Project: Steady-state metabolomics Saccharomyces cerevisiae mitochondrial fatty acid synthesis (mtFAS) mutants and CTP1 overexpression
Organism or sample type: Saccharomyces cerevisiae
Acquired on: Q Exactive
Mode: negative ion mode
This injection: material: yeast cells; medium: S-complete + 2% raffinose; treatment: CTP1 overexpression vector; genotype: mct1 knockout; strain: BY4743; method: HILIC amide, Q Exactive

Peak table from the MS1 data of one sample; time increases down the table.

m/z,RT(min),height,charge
672.996,12.51,1.9e6,-
660.013,12.51,1.8e6,-
663.106,12.51,1.8e6,-
158.926,12.51,6.0e6,-
336.887,12.51,4.8e6,-
314.905,12.51,4.8e6,-
1004.219,12.51,4.6e6,1
318.877,12.51,2.5e6,-
472.821,12.51,1.8e6,-
224.957,12.51,1.7e6,-
939.115,12.51,1.4e6,-
579.144,12.51,1.4e6,-
289.054,12.52,2.7e6,-
439.136,12.52,2.0e6,-
98.974,12.52,1.8e6,-
438.773,12.52,1.3e6,-
229.012,12.52,2.2e6,-
232.902,12.53,6.1e6,-
178.973,12.53,4.4e6,-
352.861,12.53,3.2e6,-
314.989,12.53,3.0e6,-
221.058,12.53,1.4e6,-
382.550,12.53,1.4e6,-
134.048,12.53,8.0e6,-
694.978,12.53,5.1e6,-
576.022,12.53,4.9e6,-
223.071,12.53,3.3e6,-
577.018,12.53,3.1e6,-
443.160,12.53,1.6e6,-
99.009,12.53,1.5e6,-
442.077,12.53,1.2e6,-
679.004,12.53,3.9e6,1
343.114,12.54,4.0e6,-
537.063,12.54,2.2e6,-
439.393,12.54,1.4e6,-
190.973,12.54,3.7e6,-
208.983,12.54,3.6e6,-
442.157,12.55,6.9e6,-
379.082,12.55,7.6e6,-
438.102,12.55,2.3e6,-
141.020,12.55,1.6e6,-
710.951,12.55,1.5e6,-
439.400,12.55,1.3e6,-
95.014,12.56,3.2e6,-
282.091,12.56,1.9e6,-
107.035,12.56,1.9e6,-
461.068,12.56,9.5e6,1
114.028,12.56,2.3e6,-
88.041,12.56,1.8e6,-
438.781,12.56,1.3e6,-
442.094,12.56,9.0e6,-
404.104,12.56,7.5e6,1
819.157,12.56,5.2e6,1
379.065,12.56,3.9e6,1
684.228,12.56,3.6e6,1
109.773,12.56,3.0e6,-
561.050,12.56,2.9e6,-
804.186,12.56,2.7e6,-
203.056,12.56,1.6e6,-
87.009,12.57,7.3e6,-
83.014,12.57,1.8e6,-
543.154,12.57,1.8e6,-
98.974,12.57,1.7e6,-
269.088,12.57,1.6e6,-
171.028,12.57,1.6e6,-
499.142,12.57,1.5e6,-
85.030,12.57,9.0e6,1
311.098,12.57,5.7e6,1
299.015,12.57,5.4e6,-
423.112,12.57,1.9e6,-
384.115,12.57,1.3e6,-
803.182,12.58,8.6e6,-
705.207,12.58,6.7e6,-
340.125,12.58,2.8e6,-
507.073,12.58,1.5e6,-
75.009,12.58,1.3e6,-
721.181,12.59,4.8e6,1
509.092,12.59,1.7e6,-
380.086,12.59,1.6e6,-
87.045,12.59,1.4e6,-
73.029,12.59,5.4e6,-
154.975,12.59,3.6e6,-
706.211,12.59,1.7e6,1
125.025,12.60,8.1e6,-
923.140,12.60,1.6e6,-
443.095,12.60,1.4e6,-
305.088,12.60,7.5e6,1
149.046,12.60,6.7e6,-
168.991,12.60,4.7e6,-
303.070,12.60,4.3e6,-
287.077,12.60,2.6e6,-
153.017,12.60,2.5e6,-
187.025,12.60,1.7e6,-
439.136,12.60,1.6e6,-
221.058,12.60,1.3e6,-
99.046,12.60,1.3e6,-
97.030,12.60,2.3e6,-
247.044,12.60,1.6e6,-
99.009,12.60,1.5e6,-
429.125,12.60,1.3e6,-
